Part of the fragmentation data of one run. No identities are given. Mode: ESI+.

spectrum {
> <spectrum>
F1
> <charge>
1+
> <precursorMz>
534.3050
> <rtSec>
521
mz	Abund (%)
474.250	3
488.449	4
489.553	5
490.345	4
491.429	3
492.795	7
499.210	26
504.172	6
516.350	41
517.242	100
518.038	7
522.367	4
525.203	14
526.103	7
}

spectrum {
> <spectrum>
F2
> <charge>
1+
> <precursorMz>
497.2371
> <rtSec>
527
mz	Abund (%)
273.065	31
395.151	17
396.232	8
397.219	100
441.172	60
453.300	4
455.717	7
461.207	4
467.244	5
469.340	4
478.290	7
479.226	44
480.182	14
497.239	7
}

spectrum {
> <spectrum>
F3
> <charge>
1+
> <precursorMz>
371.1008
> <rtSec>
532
mz	Abund (%)
91.057	16
149.045	3
167.054	1
266.998	5
268.978	8
281.050	3
285.009	100
299.061	5
339.040	2
355.069	39
}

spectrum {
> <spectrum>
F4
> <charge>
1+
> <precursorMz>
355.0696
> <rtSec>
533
mz	Abund (%)
266.944	100
267.782	1
268.923	4
284.944	15
299.174	2
319.270	1
324.983	3
327.280	1
336.153	1
337.152	15
338.220	2
339.017	7
}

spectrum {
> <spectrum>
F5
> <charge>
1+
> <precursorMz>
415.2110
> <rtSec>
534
mz	Abund (%)
91.049	3
119.062	100
126.977	7
133.020	5
151.003	2
229.050	2
230.033	2
247.051	3
259.066	2
277.084	7
279.087	4
295.102	25
397.214	16
398.154	8
}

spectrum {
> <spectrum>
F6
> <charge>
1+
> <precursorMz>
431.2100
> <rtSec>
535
mz	Abund (%)
119.033	70
135.047	17
223.093	13
251.106	22
267.096	13
279.104	10
280.098	9
281.083	13
311.150	15
320.147	9
320.922	9
343.005	10
401.170	7
413.200	100
}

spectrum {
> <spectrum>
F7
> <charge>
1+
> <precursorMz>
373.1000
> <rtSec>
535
mz	Abund (%)
91.057	18
111.044	9
187.096	24
237.145	5
270.973	4
273.122	17
285.009	25
286.009	21
287.006	100
301.058	4
316.320	9
337.234	26
341.040	4
357.067	54
}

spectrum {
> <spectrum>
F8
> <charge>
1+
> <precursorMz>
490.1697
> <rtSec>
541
mz	Abund (%)
119.026	76
133.009	22
279.081	13
340.102	13
396.135	31
413.157	25
427.166	28
431.256	23
434.260	14
444.192	30
455.216	20
472.180	100
473.198	47
481.050	14
}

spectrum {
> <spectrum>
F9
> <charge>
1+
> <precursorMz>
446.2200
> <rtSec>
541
mz	Abund (%)
235.045	6
335.073	3
400.176	1
411.202	4
427.227	2
428.295	10
429.179	100
430.067	20
}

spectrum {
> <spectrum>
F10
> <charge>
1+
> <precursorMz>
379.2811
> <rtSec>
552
mz	Abund (%)
227.139	1
233.068	5
265.132	100
266.161	2
286.037	4
303.171	14
309.171	52
323.118	3
333.190	14
343.125	2
349.268	7
351.174	3
361.147	23
362.196	6
}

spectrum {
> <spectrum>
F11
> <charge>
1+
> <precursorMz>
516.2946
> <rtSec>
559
mz	Abund (%)
207.146	18
310.075	68
354.270	9
355.291	33
405.126	9
442.295	8
459.283	12
460.290	100
470.235	9
481.071	33
498.212	81
499.236	69
507.385	13
508.174	8
}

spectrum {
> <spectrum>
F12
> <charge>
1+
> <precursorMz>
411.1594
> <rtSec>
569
mz	Abund (%)
111.030	11
132.999	100
210.118	5
237.074	10
243.061	59
261.065	22
265.094	7
277.167	8
293.145	16
305.144	9
317.082	19
355.170	14
393.217	44
394.222	7
}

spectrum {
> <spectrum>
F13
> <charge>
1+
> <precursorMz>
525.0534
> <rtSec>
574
mz	Abund (%)
373.104	6
433.016	51
453.193	6
465.238	8
469.240	11
479.228	10
481.181	8
489.263	12
490.277	9
495.198	8
506.303	51
507.273	100
508.186	42
516.618	7
}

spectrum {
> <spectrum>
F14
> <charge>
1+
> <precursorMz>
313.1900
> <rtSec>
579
mz	Abund (%)
148.983	14
211.117	3
239.058	5
253.038	2
256.082	4
257.088	18
267.136	5
269.066	3
271.053	5
277.146	3
285.185	4
293.151	5
295.115	100
296.136	4
}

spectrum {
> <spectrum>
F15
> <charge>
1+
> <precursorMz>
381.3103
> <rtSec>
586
mz	Abund (%)
293.156	3
311.188	7
321.169	3
325.160	5
328.254	18
329.237	10
335.163	10
339.152	2
345.206	5
346.253	72
347.232	9
353.139	5
363.236	96
364.256	100
}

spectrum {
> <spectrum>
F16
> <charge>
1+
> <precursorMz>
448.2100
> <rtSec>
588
mz	Abund (%)
235.113	8
297.105	6
298.225	6
334.153	5
377.224	4
392.151	4
402.227	5
412.244	5
413.220	16
429.266	11
430.244	77
431.204	100
432.108	25
439.517	11
}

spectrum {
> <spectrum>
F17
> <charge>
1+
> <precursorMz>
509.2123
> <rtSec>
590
mz	Abund (%)
297.097	5
300.188	26
381.110	20
411.291	4
424.160	4
429.309	5
453.181	14
463.187	14
473.290	6
474.172	27
481.232	5
490.498	6
491.304	49
492.214	100
}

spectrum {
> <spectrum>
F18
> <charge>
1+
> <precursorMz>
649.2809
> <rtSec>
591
mz	Abund (%)
420.149	12
512.222	45
514.266	27
530.194	58
532.276	18
558.202	100
567.789	5
570.290	4
576.192	90
588.311	13
614.340	29
619.695	4
631.334	20
632.307	43
}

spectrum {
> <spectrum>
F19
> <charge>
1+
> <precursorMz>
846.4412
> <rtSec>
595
mz	Abund (%)
415.200	100
432.190	86
551.345	5
563.889	5
609.288	5
660.769	5
661.717	76
683.475	5
765.528	7
810.563	5
811.442	21
818.638	5
828.272	31
829.495	39
}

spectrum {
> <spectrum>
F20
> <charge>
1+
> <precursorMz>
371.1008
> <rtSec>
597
mz	Abund (%)
91.057	18
149.044	3
221.152	2
265.141	2
266.997	4
268.978	10
281.053	3
285.009	100
299.062	5
301.117	4
335.216	2
339.040	2
353.180	1
355.070	41
}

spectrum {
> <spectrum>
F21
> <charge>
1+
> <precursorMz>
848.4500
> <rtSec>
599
mz	Abund (%)
416.258	35
417.191	17
419.286	19
432.132	28
433.303	18
434.371	36
649.433	52
663.553	53
747.662	19
767.220	20
785.275	38
813.468	47
830.434	100
831.446	97
}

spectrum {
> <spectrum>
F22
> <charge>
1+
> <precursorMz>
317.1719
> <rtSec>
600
mz	Abund (%)
211.123	4
233.057	3
243.213	4
253.269	4
257.223	6
261.054	13
271.137	40
273.240	4
275.092	5
279.153	22
281.140	8
289.176	11
299.143	100
300.025	5
}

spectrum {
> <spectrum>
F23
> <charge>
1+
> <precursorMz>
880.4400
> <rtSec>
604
mz	Abund (%)
450.243	32
664.501	6
665.288	100
666.249	4
695.394	6
711.224	7
743.104	3
798.785	4
804.507	3
827.534	5
845.333	37
861.882	7
862.654	20
863.545	18
}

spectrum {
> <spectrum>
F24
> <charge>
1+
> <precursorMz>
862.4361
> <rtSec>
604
mz	Abund (%)
578.419	11
600.278	10
602.628	13
651.583	11
677.557	69
695.381	25
755.232	10
775.584	9
809.197	25
818.395	16
826.515	15
827.398	80
844.347	100
845.333	37
}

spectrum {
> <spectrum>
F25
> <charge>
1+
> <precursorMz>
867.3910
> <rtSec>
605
mz	Abund (%)
437.171	100
453.179	70
585.588	8
607.616	4
682.599	6
807.707	9
811.376	4
821.338	4
823.481	7
825.491	4
830.185	4
832.481	10
849.278	33
850.440	17
}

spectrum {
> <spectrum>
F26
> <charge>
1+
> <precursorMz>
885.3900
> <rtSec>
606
mz	Abund (%)
282.981	8
369.421	2
453.167	75
454.182	100
455.187	70
603.632	5
624.593	3
625.531	27
734.529	2
798.367	2
832.603	3
850.441	4
867.398	10
868.326	6
}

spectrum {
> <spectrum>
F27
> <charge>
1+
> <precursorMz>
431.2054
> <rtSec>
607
mz	Abund (%)
119.085	37
133.064	19
134.068	3
135.080	100
}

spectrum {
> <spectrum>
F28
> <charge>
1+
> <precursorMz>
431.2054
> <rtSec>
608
mz	Abund (%)
119.069	28
133.109	4
135.021	100
267.089	2
279.110	15
280.073	7
281.113	11
295.154	2
297.109	73
311.156	3
321.019	1
343.086	1
413.174	31
414.256	3
}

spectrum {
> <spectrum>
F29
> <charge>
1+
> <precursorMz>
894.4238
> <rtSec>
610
mz	Abund (%)
601.317	12
612.672	14
633.778	25
709.537	35
743.574	12
759.032	12
759.908	18
801.371	12
841.398	31
850.616	13
859.499	100
876.391	93
877.395	87
885.338	12
}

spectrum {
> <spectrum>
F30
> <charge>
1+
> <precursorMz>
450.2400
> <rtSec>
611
mz	Abund (%)
298.109	2
299.102	4
316.216	2
379.236	2
380.217	2
383.267	17
393.122	3
394.114	7
404.279	2
414.191	2
415.321	6
431.316	5
432.398	26
433.237	100
}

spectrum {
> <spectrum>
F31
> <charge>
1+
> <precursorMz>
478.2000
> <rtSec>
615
mz	Abund (%)
119.034	75
120.029	40
121.021	11
251.114	14
252.110	12
253.115	16
279.088	11
280.089	10
281.102	17
358.064	15
415.194	30
432.212	100
460.206	33
461.245	31
}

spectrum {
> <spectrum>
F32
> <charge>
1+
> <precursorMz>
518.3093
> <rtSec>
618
mz	Abund (%)
430.267	5
442.298	7
461.297	5
462.241	9
472.212	9
474.356	4
482.056	4
483.279	73
488.240	6
490.315	5
500.196	59
501.246	100
509.043	5
509.974	8
}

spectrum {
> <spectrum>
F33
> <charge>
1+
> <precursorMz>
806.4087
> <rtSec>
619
mz	Abund (%)
113.059	9
121.100	5
133.064	6
135.081	12
144.005	5
173.096	8
180.851	5
184.073	100
327.665	5
367.875	5
422.215	5
511.592	6
621.544	8
719.457	9
}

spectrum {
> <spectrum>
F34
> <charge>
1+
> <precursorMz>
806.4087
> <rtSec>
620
mz	Abund (%)
184.018	6
603.575	9
606.745	5
607.544	17
620.803	6
621.565	42
637.465	5
652.713	6
701.620	10
719.516	10
770.718	7
771.420	100
788.376	32
789.526	24
}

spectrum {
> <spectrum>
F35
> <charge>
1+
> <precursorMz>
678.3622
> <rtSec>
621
mz	Abund (%)
121.065	6
131.070	7
133.086	29
162.102	4
165.090	7
177.114	5
184.073	100
214.035	4
247.206	12
291.232	22
337.851	4
340.271	4
434.653	5
436.129	4
}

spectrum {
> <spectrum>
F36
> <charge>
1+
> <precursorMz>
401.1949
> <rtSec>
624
mz	Abund (%)
119.035	100
132.988	8
151.001	8
215.062	8
233.046	10
235.064	5
265.058	11
301.076	6
313.087	5
331.177	6
347.113	6
355.139	5
365.187	23
383.168	41
}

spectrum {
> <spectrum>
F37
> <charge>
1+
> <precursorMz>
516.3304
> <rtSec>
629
mz	Abund (%)
102.092	1
102.128	100
119.086	2
133.064	1
138.055	11
219.173	2
233.153	3
456.235	2
}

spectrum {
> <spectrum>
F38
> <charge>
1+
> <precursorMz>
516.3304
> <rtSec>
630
mz	Abund (%)
137.936	7
375.210	16
382.156	5
415.178	11
459.401	4
460.326	9
470.248	7
480.508	5
481.274	21
485.245	8
486.319	15
497.446	5
498.304	32
499.247	100
}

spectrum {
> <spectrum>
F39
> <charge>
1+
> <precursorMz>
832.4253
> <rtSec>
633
mz	Abund (%)
295.157	25
383.216	20
417.207	14
418.277	21
427.254	16
437.208	26
438.173	44
676.107	19
751.162	16
769.512	27
779.499	15
797.319	77
814.509	49
815.520	100
}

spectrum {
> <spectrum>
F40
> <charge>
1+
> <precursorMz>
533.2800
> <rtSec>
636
mz	Abund (%)
112.909	2
119.085	100
120.089	50
121.092	6
133.064	8
134.068	6
226.007	2
273.043	4
288.837	2
386.053	1
393.779	2
419.230	3
453.214	8
533.283	3
}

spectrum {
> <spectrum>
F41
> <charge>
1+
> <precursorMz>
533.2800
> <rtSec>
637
mz	Abund (%)
119.057	50
132.994	40
235.095	56
236.109	69
237.126	26
307.079	48
308.080	64
309.098	28
398.183	58
399.177	32
411.167	28
412.184	100
413.169	61
515.292	37
}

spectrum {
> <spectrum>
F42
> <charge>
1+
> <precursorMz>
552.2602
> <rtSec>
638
mz	Abund (%)
96.995	3
119.085	5
120.047	58
138.058	100
}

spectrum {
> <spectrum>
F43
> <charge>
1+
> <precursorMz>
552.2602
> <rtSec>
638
mz	Abund (%)
119.973	14
137.995	49
415.260	8
418.193	2
423.160	1
479.162	3
516.260	13
517.256	3
534.279	100
535.328	15
536.207	1
543.469	4
}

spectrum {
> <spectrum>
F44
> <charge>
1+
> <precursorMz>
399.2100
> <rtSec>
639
mz	Abund (%)
119.085	100
120.089	63
121.028	3
121.092	17
133.065	4
134.068	1
199.111	2
200.114	2
213.054	38
222.940	1
224.966	1
285.140	14
299.099	3
329.166	3
}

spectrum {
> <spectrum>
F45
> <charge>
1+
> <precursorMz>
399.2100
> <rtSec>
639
mz	Abund (%)
119.019	100
120.032	67
121.030	19
249.075	5
263.094	4
264.092	10
265.087	13
279.076	5
285.111	8
299.117	12
329.128	5
353.225	3
363.257	3
381.184	13
}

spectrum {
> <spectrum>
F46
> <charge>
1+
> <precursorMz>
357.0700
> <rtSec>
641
mz	Abund (%)
91.057	21
92.057	2
93.054	4
268.993	3
269.128	4
269.978	3
270.975	8
285.009	34
286.009	36
287.006	100
319.223	2
339.195	3
341.037	3
357.067	89
}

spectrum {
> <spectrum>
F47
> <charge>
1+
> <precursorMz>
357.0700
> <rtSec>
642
mz	Abund (%)
213.043	7
266.962	25
267.977	30
268.966	85
271.055	7
287.003	11
297.122	8
301.194	13
311.253	11
321.200	11
338.209	9
339.170	100
340.142	11
341.063	11
}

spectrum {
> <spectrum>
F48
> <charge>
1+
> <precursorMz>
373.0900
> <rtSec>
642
mz	Abund (%)
91.057	24
175.075	7
183.080	9
211.075	73
261.145	9
270.975	8
285.008	24
286.009	18
287.006	100
299.118	36
301.060	11
317.207	14
355.188	7
357.067	15
}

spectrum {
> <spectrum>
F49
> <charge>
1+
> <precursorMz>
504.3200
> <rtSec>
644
mz	Abund (%)
281.203	2
363.276	7
415.211	20
416.088	2
417.253	3
430.221	5
431.266	3
458.211	4
459.287	4
460.397	2
469.227	26
486.268	25
487.295	100
495.327	3
}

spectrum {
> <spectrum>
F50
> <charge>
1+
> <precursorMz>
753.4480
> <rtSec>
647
mz	Abund (%)
293.237	13
339.265	34
393.388	13
437.202	18
619.269	14
655.537	15
693.514	42
697.321	13
707.250	11
718.397	23
723.338	10
735.393	100
736.420	72
753.447	50
}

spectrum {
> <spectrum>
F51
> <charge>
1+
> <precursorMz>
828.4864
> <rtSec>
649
mz	Abund (%)
412.264	9
413.170	12
414.288	22
497.363	4
627.624	11
628.579	18
629.549	100
643.573	12
737.171	6
772.480	4
775.360	7
793.470	24
810.312	22
811.355	27
}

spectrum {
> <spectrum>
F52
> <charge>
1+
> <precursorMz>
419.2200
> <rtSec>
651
mz	Abund (%)
119.026	86
120.026	100
121.042	47
283.183	11
297.118	12
298.077	26
299.075	27
363.126	38
373.174	11
383.213	36
401.168	71
402.246	18
410.739	13
419.222	21
}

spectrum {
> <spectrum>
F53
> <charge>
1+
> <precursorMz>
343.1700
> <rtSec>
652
mz	Abund (%)
133.065	2
197.096	2
225.090	1
233.151	6
240.232	60
269.127	100
297.126	1
297.187	1
307.188	2
313.006	1
324.202	2
325.040	1
325.182	5
326.988	1
}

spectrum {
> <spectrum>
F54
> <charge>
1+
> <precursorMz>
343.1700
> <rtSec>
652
mz	Abund (%)
227.098	4
240.201	100
241.055	2
269.121	40
283.163	1
287.088	3
297.204	4
307.171	3
312.979	2
315.186	2
324.251	2
325.158	18
326.152	2
326.939	3
}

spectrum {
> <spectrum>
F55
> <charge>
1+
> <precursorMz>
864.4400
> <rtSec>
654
mz	Abund (%)
433.270	6
653.654	43
679.591	29
793.569	5
804.711	8
811.206	6
818.447	11
820.380	9
828.530	8
829.447	29
834.339	6
836.089	6
846.418	31
847.542	100
}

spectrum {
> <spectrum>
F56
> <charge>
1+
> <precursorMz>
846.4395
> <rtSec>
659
mz	Abund (%)
182.197	4
363.334	7
397.317	9
415.225	88
432.315	100
531.389	7
549.307	10
620.316	4
661.798	8
740.289	8
776.622	6
815.279	9
818.614	7
828.795	11
}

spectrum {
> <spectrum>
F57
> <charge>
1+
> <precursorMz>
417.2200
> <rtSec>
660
mz	Abund (%)
119.085	100
120.089	63
121.092	16
}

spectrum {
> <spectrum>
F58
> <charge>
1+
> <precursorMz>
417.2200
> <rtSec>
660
mz	Abund (%)
91.077	4
119.019	100
120.039	71
121.039	20
126.997	7
127.958	4
133.002	4
134.011	3
278.073	5
279.083	7
295.063	5
296.087	17
297.087	28
399.268	4
}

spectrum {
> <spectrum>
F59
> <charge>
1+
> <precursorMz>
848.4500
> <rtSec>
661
mz	Abund (%)
383.198	29
415.237	54
416.288	99
433.377	69
434.266	28
508.429	29
663.670	36
747.568	45
748.361	51
761.563	32
804.476	29
813.397	37
830.513	70
831.519	100
}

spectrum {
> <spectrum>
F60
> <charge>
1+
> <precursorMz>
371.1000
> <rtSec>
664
mz	Abund (%)
91.057	17
133.064	2
149.044	2
261.146	4
267.000	5
268.978	9
269.128	5
281.051	3
285.009	100
297.122	89
299.062	6
339.037	2
353.209	4
355.069	39
}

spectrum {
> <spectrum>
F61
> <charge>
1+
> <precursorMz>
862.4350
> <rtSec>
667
mz	Abund (%)
561.535	31
628.850	20
651.744	22
676.524	13
677.599	95
714.496	17
737.413	15
775.594	16
809.574	14
816.319	17
826.779	16
827.531	61
844.579	100
845.473	58
}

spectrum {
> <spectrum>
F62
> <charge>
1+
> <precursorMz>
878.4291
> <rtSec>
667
mz	Abund (%)
577.622	17
650.673	13
693.547	24
777.572	12
789.883	13
791.417	21
818.429	13
822.361	18
825.367	12
843.408	66
848.565	9
860.541	73
861.516	84
878.432	100
}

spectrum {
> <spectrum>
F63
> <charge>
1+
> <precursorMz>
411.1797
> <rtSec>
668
mz	Abund (%)
105.076	3
111.032	10
133.045	100
201.060	3
215.093	2
243.100	30
261.122	32
275.138	1
277.093	9
365.221	2
375.300	3
392.336	6
393.243	21
394.288	3
}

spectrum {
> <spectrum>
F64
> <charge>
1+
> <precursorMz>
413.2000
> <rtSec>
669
mz	Abund (%)
111.020	4
119.040	30
128.966	16
133.022	30
134.015	7
173.042	7
199.094	11
215.072	8
227.067	7
245.073	14
261.086	6
263.105	16
279.108	100
395.203	36
}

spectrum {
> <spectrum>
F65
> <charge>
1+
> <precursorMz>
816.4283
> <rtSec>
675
mz	Abund (%)
184.056	2
605.535	14
617.599	2
629.627	5
630.632	9
631.573	100
662.677	2
680.556	2
718.696	2
753.328	2
763.516	2
781.462	9
798.432	8
799.424	8
}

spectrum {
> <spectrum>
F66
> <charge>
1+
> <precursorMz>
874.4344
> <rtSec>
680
mz	Abund (%)
559.280	42
569.265	17
614.564	18
689.671	53
723.475	11
738.576	63
740.365	31
741.432	100
787.666	13
831.575	11
838.685	10
839.450	30
856.397	51
857.345	100
}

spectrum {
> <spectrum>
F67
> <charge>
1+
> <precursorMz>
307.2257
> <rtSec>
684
mz	Abund (%)
133.031	2
195.095	2
229.184	6
233.131	7
243.186	3
247.176	5
251.084	12
253.156	4
261.154	5
271.184	26
275.168	5
279.161	3
289.201	100
290.095	2
}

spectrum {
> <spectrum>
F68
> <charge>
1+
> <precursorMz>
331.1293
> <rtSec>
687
mz	Abund (%)
174.975	36
231.045	21
249.076	9
253.111	7
271.160	12
275.039	82
285.146	19
287.125	7
289.154	8
295.146	10
302.273	6
303.153	18
312.180	18
313.164	100
}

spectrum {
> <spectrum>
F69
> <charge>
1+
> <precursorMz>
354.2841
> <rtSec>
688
mz	Abund (%)
103.041	100
175.054	80
175.889	1
337.168	47
}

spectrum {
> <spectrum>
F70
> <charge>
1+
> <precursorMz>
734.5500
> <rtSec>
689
mz	Abund (%)
99.080	3
115.075	8
117.091	22
118.094	5
123.866	2
175.133	3
176.138	3
184.073	100
185.077	10
186.078	4
273.841	2
302.153	2
408.046	2
666.799	2
}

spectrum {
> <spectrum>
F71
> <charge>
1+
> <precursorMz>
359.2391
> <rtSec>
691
mz	Abund (%)
175.178	7
271.033	11
285.101	10
299.168	8
303.102	19
313.123	14
315.231	6
321.164	7
323.182	9
327.152	6
331.174	9
340.217	5
341.178	100
342.164	13
}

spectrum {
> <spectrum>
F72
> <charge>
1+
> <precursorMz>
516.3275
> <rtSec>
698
mz	Abund (%)
305.158	3
309.101	1
373.144	16
387.250	2
443.243	37
457.209	3
460.252	2
470.268	2
481.251	4
498.284	10
499.299	100
499.960	4
507.279	3
508.082	2
}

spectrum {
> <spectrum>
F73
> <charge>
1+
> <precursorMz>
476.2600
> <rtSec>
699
mz	Abund (%)
119.022	3
135.000	2
235.043	34
363.133	2
364.156	5
399.165	2
415.184	2
417.218	5
419.224	9
420.232	47
430.194	3
441.212	3
458.247	13
459.211	100
}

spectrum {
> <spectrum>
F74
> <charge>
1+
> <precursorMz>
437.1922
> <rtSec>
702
mz	Abund (%)
210.126	43
227.136	12
228.121	24
303.184	5
363.206	50
367.239	6
377.226	5
381.166	11
391.182	11
401.101	14
402.252	5
418.242	14
419.240	100
420.276	31
}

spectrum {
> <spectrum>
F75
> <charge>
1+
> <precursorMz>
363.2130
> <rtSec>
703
mz	Abund (%)
195.098	6
221.162	4
241.132	3
249.150	18
257.214	3
259.185	2
263.127	32
293.144	59
307.120	53
317.227	12
327.133	3
333.218	100
335.224	13
345.212	24
}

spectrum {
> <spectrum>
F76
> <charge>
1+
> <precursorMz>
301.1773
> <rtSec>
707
mz	Abund (%)
217.184	4
227.131	4
231.113	4
241.117	11
243.093	4
245.101	14
255.150	30
257.147	5
259.143	9
265.160	8
273.168	18
282.206	6
283.141	100
284.167	4
}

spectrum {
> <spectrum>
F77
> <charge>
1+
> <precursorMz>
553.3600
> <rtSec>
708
mz	Abund (%)
265.131	72
266.136	81
311.147	11
312.153	15
369.270	2
459.128	2
480.250	2
497.215	2
507.191	4
518.318	2
523.330	8
535.251	21
536.299	100
536.934	5
}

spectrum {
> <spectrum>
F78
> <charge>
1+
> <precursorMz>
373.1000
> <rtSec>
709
mz	Abund (%)
91.057	18
221.151	8
270.975	8
284.146	13
285.010	24
285.139	38
286.009	18
287.006	100
301.214	14
303.229	32
327.229	9
335.256	9
355.223	40
357.066	57
}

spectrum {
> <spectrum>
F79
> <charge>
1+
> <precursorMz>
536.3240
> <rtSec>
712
mz	Abund (%)
280.993	4
480.256	3
500.590	7
501.251	100
503.008	7
517.390	2
518.464	11
519.180	20
521.000	2
}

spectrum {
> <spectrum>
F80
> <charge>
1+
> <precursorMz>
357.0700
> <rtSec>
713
mz	Abund (%)
266.998	24
267.978	32
268.989	78
285.027	5
287.040	12
301.111	12
311.137	7
319.226	11
321.219	100
329.172	5
338.223	13
339.175	65
340.101	7
341.017	10
}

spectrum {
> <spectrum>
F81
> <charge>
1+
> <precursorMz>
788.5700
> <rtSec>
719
mz	Abund (%)
95.085	2
97.065	38
99.080	6
101.060	2
109.101	1
115.075	100
117.091	14
125.000	2
157.122	3
173.117	2
175.133	2
184.073	45
185.076	2
603.533	1
}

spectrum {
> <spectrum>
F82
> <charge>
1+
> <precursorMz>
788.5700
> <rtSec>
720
mz	Abund (%)
175.045	6
183.964	7
231.010	12
233.054	10
271.096	16
289.073	11
291.102	10
347.160	13
349.167	7
405.269	8
603.545	100
753.391	21
770.373	5
771.419	15
}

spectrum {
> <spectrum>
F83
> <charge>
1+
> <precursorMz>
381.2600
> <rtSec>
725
mz	Abund (%)
133.064	8
157.101	16
171.063	8
185.096	54
261.145	5
262.148	6
279.156	43
280.159	100
281.161	22
345.242	7
350.238	4
362.236	9
363.194	7
381.260	86
}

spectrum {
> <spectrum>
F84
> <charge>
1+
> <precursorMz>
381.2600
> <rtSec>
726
mz	Abund (%)
185.048	71
261.233	9
279.129	26
280.113	53
281.118	12
307.169	10
321.172	11
325.143	17
335.183	24
345.194	13
349.213	10
362.218	18
363.193	100
364.189	23
}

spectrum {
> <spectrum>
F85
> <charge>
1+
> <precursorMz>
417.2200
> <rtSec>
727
mz	Abund (%)
119.085	100
120.089	60
121.092	14
133.065	3
163.110	2
197.775	2
205.085	2
223.095	3
233.152	3
265.138	4
265.175	2
288.288	6
346.973	11
375.215	2
}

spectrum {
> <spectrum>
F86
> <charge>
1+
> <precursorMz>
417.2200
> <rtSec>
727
mz	Abund (%)
119.036	100
120.026	67
121.033	17
126.967	7
127.988	4
132.978	6
278.055	5
279.074	8
295.057	5
296.077	17
297.090	24
361.124	6
399.206	25
400.196	9
}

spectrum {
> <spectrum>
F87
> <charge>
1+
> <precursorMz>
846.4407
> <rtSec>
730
mz	Abund (%)
521.459	9
531.342	8
564.280	10
660.800	7
661.740	100
729.205	7
731.589	11
790.459	6
793.454	6
811.410	32
824.430	6
827.865	6
828.583	30
829.459	24
}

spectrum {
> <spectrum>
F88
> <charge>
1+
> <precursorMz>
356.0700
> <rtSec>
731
mz	Abund (%)
91.057	19
92.057	3
266.997	2
268.000	3
268.978	5
269.978	7
285.009	53
286.009	100
338.219	2
340.039	4
356.070	94
}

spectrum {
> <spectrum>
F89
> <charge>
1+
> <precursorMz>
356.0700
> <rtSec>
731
mz	Abund (%)
266.988	67
267.978	100
268.995	6
285.089	12
286.097	14
299.158	6
319.252	7
320.218	12
324.093	6
325.173	9
337.197	27
338.199	44
339.128	12
340.037	13
}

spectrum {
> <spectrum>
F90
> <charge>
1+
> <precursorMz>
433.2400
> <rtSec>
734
mz	Abund (%)
119.048	82
253.120	45
265.127	9
266.180	11
283.126	50
299.146	21
320.898	20
322.898	15
377.245	14
387.213	9
397.257	11
398.230	17
415.197	67
416.202	100
}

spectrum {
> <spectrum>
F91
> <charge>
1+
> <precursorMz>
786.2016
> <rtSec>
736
mz	Abund (%)
125.000	1
149.023	10
184.073	79
185.077	7
186.077	1
193.049	100
207.998	2
237.075	1
385.091	3
769.174	21
}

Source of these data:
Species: Homo sapiens
Acquired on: LTQ Orbitrap Velos
Preparation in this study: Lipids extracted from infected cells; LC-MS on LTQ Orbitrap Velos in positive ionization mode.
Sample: strain: 2B4; method: lipidomics, positive ionization, LTQ Orbitrap Velos; treatment: icSARS-CoV delta ORF6 mutant infection; dose: MOI 5; time: 12 h post-infection; material: cells
Dataset: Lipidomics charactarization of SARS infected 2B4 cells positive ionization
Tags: proteomics
Accession: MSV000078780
